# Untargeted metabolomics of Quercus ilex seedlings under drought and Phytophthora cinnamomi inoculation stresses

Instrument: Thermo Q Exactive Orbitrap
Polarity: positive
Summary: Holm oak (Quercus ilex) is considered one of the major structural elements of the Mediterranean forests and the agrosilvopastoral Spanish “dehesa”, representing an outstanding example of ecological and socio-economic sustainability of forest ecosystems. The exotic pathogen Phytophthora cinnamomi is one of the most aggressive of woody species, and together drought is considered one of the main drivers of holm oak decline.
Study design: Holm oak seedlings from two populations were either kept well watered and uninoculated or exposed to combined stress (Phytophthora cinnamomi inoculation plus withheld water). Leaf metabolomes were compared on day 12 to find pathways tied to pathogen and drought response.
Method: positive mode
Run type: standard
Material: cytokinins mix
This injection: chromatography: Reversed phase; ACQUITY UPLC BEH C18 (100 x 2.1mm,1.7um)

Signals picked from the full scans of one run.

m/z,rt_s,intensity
195.0985,352,4.0e5
144.0641,352,1.3e5
227.1276,352,1.2e5
251.1250,352,9.3e4
128.9795,352,9.2e4
225.1485,352,9.1e4
107.0014,353,1.1e5
178.9804,353,9.2e4
133.0646,354,1.4e5
107.0490,354,1.2e5
239.1248,354,9.8e4
215.0699,354,5.9e5
237.0518,354,2.7e5
126.9713,354,1.3e5
163.1114,354,1.0e5
231.0835,354,8.6e4
130.9649,355,7.2e5
126.9812,355,9.8e4
143.1065,356,2.8e5
118.9822,356,1.8e5
160.9898,356,1.2e5
121.0282,356,1.0e5
196.0123,356,9.1e4
197.0779,357,5.6e5
273.1668,357,4.8e5
175.0962,357,2.6e5
143.0701,357,2.6e5
163.9708,357,1.2e5
98.9806,357,1.2e5
251.1849,358,2.7e5
98.9873,358,1.2e5
260.0006,358,1.1e5
147.0439,358,9.5e4
208.1905,358,1.4e6
125.0959,358,6.5e5
107.0701,358,6.4e5
116.9900,358,2.6e5
127.1115,358,2.0e5
216.9108,358,1.3e5
143.9504,358,1.2e5
256.8894,358,1.0e5
225.1090,358,9.9e4
100.9565,358,9.3e4
183.1016,359,2.0e5
137.1323,359,1.5e5
207.0985,360,1.5e5
178.9804,360,8.9e4
116.9815,361,2.9e5
295.1512,361,1.2e5
161.9852,361,8.5e4
130.9649,362,7.2e5
257.1355,362,1.1e5
117.9808,362,1.1e5
111.0551,362,1.0e5
183.0777,362,4.1e5
205.0600,362,1.9e5
186.1485,362,1.8e5
194.0738,362,1.1e5
177.9575,362,1.0e5
123.1166,363,5.6e5
169.1221,363,3.7e5
223.0935,363,3.0e5
107.0853,363,2.9e5
201.0883,363,2.3e5
161.0958,364,6.9e5
285.1304,364,2.0e5
122.0599,364,8.3e4
149.0183,365,2.1e5
163.9834,365,1.5e5
81.0697,365,1.0e5
116.9479,366,1.3e5
146.0527,366,1.1e5
158.0809,366,1.1e5
121.0282,366,1.1e5
203.0160,366,9.6e4
95.0853,366,8.5e4
195.0869,367,3.0e5
191.1038,367,3.0e5
197.1173,367,1.3e5
147.0501,367,1.0e5
117.9806,367,9.3e4
171.1488,367,5.5e5
149.0231,367,2.6e5
109.0646,367,2.6e5
269.1355,367,1.8e5
346.8907,367,9.4e4
196.0123,367,9.0e4
223.1300,368,7.4e5
163.0600,368,6.6e5
151.1115,368,3.3e5
189.0370,368,3.0e5
116.9900,368,2.8e5
181.0707,368,2.2e5
179.1063,368,1.2e5
178.9840,368,1.1e5
231.0112,369,2.1e5
354.8664,369,1.2e5
135.0437,369,1.1e5
130.9649,370,7.1e5
135.0230,370,4.3e5
137.0248,370,1.8e5
178.9804,370,1.0e5
182.0412,370,8.9e4
218.9560,371,1.7e5
133.1010,371,1.6e5
84.0887,371,1.1e5
175.0962,371,1.1e5
127.0344,371,2.3e5
329.1567,371,1.9e5
260.1853,371,1.3e5
245.1283,371,1.2e5
199.1690,371,1.0e5
237.1093,372,5.0e5
97.0646,372,1.6e5
209.0808,372,1.5e5
105.9710,372,1.0e5
256.8895,372,9.4e4
255.1198,373,2.6e5
109.0645,373,2.2e5
436.3414,374,1.1e5
265.9393,374,1.0e5
128.9795,374,9.4e4
163.1115,374,9.3e4
181.0285,375,8.8e5
247.2013,375,8.4e5
170.1172,375,5.4e5
149.0070,375,2.1e5
138.0171,375,1.2e5
136.0734,375,1.0e5
117.9814,375,1.0e5
83.0853,376,1.4e6
251.9089,376,1.7e5
89.1071,377,2.0e5
251.1249,377,1.7e5
163.9691,377,1.4e5
225.1090,377,9.6e4
167.1066,378,3.2e5
267.1200,378,1.6e5
94.0650,378,1.2e5
104.0703,378,1.0e5
311.1461,379,2.4e5
183.1015,379,2.4e5
127.0500,379,1.3e5
111.0230,379,1.1e5
225.1485,379,1.1e5
144.1017,379,8.0e4
217.1431,380,7.0e5
198.1486,380,7.0e5
203.1275,380,3.9e5
153.0908,380,2.5e5
189.1118,380,1.9e5
285.1669,380,1.8e5
298.9601,380,1.4e5
120.0442,380,1.0e5
229.1406,380,2.2e5
171.1012,380,1.4e5
260.0007,380,1.0e5
157.0171,380,1.0e5
163.0178,380,9.2e4
118.9744,380,8.4e4
163.0387,382,4.0e5
217.0468,382,2.4e5
152.0704,382,1.5e5
98.9868,382,1.4e5
155.0703,382,1.1e5
98.9873,382,1.1e5
196.0123,382,8.3e4
227.1248,384,9.5e5
195.0988,384,8.4e5
187.1326,384,4.5e5
130.9650,384,7.4e5
116.9900,384,3.2e5
72.0806,384,1.6e5
149.0959,384,1.2e5
180.0279,385,1.6e5
144.0653,385,1.6e5
334.2220,385,1.2e5
153.0425,385,1.1e5
163.0128,385,1.1e5
139.0180,385,9.6e4
253.1407,385,8.9e4
229.9518,386,1.3e5
183.1377,386,1.2e5
113.0707,386,1.2e5
255.1199,386,1.1e5
190.9790,386,8.6e4
213.1456,387,2.4e5
325.1619,387,9.2e4
155.1064,388,7.5e5
195.1017,388,4.7e5
249.1093,388,3.4e5
272.1853,388,2.1e5
126.9713,388,1.2e5
295.1514,388,1.0e5
288.9146,388,9.1e4
105.0697,389,1.3e5
283.2629,389,1.2e5
184.1693,389,9.3e4
210.0969,390,1.8e5
207.0986,390,1.3e5
75.0996,390,9.6e4
144.1381,391,1.7e5
178.9839,391,1.2e5
104.0703,391,9.8e4
178.9998,392,1.8e5
213.9584,393,9.6e4
133.0492,393,9.4e4
256.1306,393,8.7e5
109.1010,393,8.3e5
187.1326,393,6.4e5
199.1803,393,2.8e5
137.0959,393,2.7e5
339.1410,393,1.9e5
119.0853,393,1.7e5
149.0179,394,2.6e5
241.2031,394,2.5e5
404.2426,394,2.1e5
203.1274,394,1.2e5
133.1010,394,1.0e5
165.0879,395,1.8e5
173.1170,395,1.3e5
187.0078,395,9.3e4
130.9650,396,7.6e5
330.2060,396,1.4e5
144.1017,396,1.1e5
107.0490,397,1.1e5
156.9538,397,9.9e4
116.9815,397,3.4e5
334.1155,398,4.4e5
193.1193,398,1.9e5
197.1161,398,1.4e5
198.0068,398,1.4e5
354.8663,398,1.1e5
323.1462,399,1.5e5
136.1120,399,8.2e4
112.0069,400,1.0e5
184.1694,400,1.0e5
126.9811,400,9.7e4
180.0863,401,3.5e5
245.1282,401,1.1e5
155.0536,401,8.0e4
199.0571,401,1.4e5
288.9150,401,1.2e5
228.9782,401,1.2e5
144.1381,401,1.1e5
165.0545,401,1.1e5
201.1483,401,1.1e5
141.0714,401,1.1e5
216.9792,401,9.4e4
151.0752,402,1.0e5
98.9873,402,1.0e5
327.1775,403,4.3e5
116.9900,403,3.5e5
149.0183,403,2.9e5
192.1380,403,1.1e5
267.1199,403,1.1e5
225.1091,403,1.0e5
285.1305,403,9.3e4
104.0704,403,9.1e4
163.9829,404,1.1e5
232.9731,404,1.1e5
225.1464,404,1.1e5
75.0997,404,1.0e5
171.1005,404,1.0e5
216.9108,405,1.2e5
107.9714,405,1.0e5
211.0937,405,7.8e5
219.0260,405,1.0e5
237.1093,406,5.4e5
109.0646,406,3.5e5
165.0911,406,1.6e5
263.1250,406,1.2e5
130.0578,406,1.2e5
146.0527,406,1.1e5
86.0598,406,9.3e4
295.1513,407,1.5e5
183.1378,407,1.1e5
216.9555,407,1.1e5
95.0853,407,1.1e5
135.0437,407,9.5e4
130.9650,408,7.5e5
331.2087,408,2.8e5
246.9888,408,2.7e5
149.0960,408,1.5e5
179.1068,408,1.3e5
254.1723,409,5.7e5
157.0492,409,2.7e5
208.0940,409,2.0e5
137.0249,409,1.4e5
161.9854,409,1.1e5
215.1640,409,1.0e5
373.2053,410,5.8e5
222.1460,410,4.4e5
200.1643,410,4.0e5
116.9815,410,3.0e5
207.1371,410,2.8e5
258.1493,410,2.5e5
309.2268,410,2.0e5
350.2169,410,1.6e5
255.1568,410,1.0e5
231.0836,410,9.7e4
327.1411,410,4.6e5
311.1463,410,1.3e5
253.1409,410,1.2e5
147.0135,410,1.1e5
183.0987,411,2.0e5
107.0370,411,1.1e5
185.1533,412,1.7e5
158.0809,412,1.1e5
116.1069,412,1.0e5
148.0019,413,1.6e5
127.0500,413,9.4e4
195.0985,414,3.4e5
197.1145,414,2.9e5
169.0495,414,1.6e5
171.0623,414,1.5e5
163.9691,414,1.1e5
104.0704,414,1.1e5
173.1170,414,1.1e5
239.1485,414,1.0e5
157.1221,414,2.5e5
118.0941,414,1.4e5
157.0494,415,3.0e5
277.1408,415,1.6e5
158.9975,416,4.5e5
369.1879,416,1.6e5
298.9602,416,1.6e5
173.9807,416,1.2e5
255.1199,416,1.1e5
241.0290,417,9.5e5
219.0471,417,7.9e5
251.1249,417,1.4e5
315.1775,417,1.1e5
114.0398,417,9.9e4
216.9555,417,9.6e4
130.9831,417,9.5e4
146.0527,417,9.3e4
220.1180,417,8.5e4
147.0136,418,1.1e5
299.1463,418,1.1e5
214.9880,418,9.5e4
103.0387,418,8.8e4
130.9649,419,6.7e5
111.0551,419,1.1e5
126.9713,420,1.2e5
98.9862,421,1.9e5
137.1323,421,1.4e5
279.9549,421,1.3e5
155.0536,421,1.1e5
141.1272,421,1.1e5
157.0493,422,2.4e5
181.1225,422,2.1e5
152.0055,422,1.6e5
311.1463,422,1.2e5
163.0499,422,1.1e5
354.8663,422,1.1e5
182.1020,423,4.1e5
277.1407,423,3.8e5
207.1380,423,2.7e5
234.1460,423,2.3e5
149.0181,423,3.0e5
179.1067,423,1.4e5
489.2636,424,2.9e5
369.1880,424,1.6e5
163.1245,424,1.2e5
171.0989,424,9.2e4
225.1093,425,7.0e5
193.1194,425,4.2e5
156.0418,425,3.8e5
231.1588,425,2.4e5
253.1408,425,1.6e5
295.1513,425,1.2e5
116.9479,425,1.1e5
267.1199,425,1.1e5
269.1354,425,1.0e5
98.9871,425,9.8e4
213.1456,426,1.8e5
255.1568,426,1.4e5
151.0752,426,1.2e5
266.1724,427,2.5e5
233.0910,427,1.5e5
163.9834,427,1.0e5
227.1248,427,7.4e5
212.1642,427,1.5e5
288.9149,427,1.2e5
183.1379,427,1.1e5
157.0493,428,3.2e5
100.9565,428,1.1e5
97.1010,429,5.4e5
183.0267,429,1.5e5
241.1407,429,1.2e5
218.0712,429,1.1e5
163.9691,429,1.0e5
130.9650,430,7.1e5
233.1144,430,2.0e5
367.1724,430,9.7e4
149.0070,431,3.2e5
157.0493,431,2.5e5
177.0880,431,2.2e5
249.1094,431,1.2e5
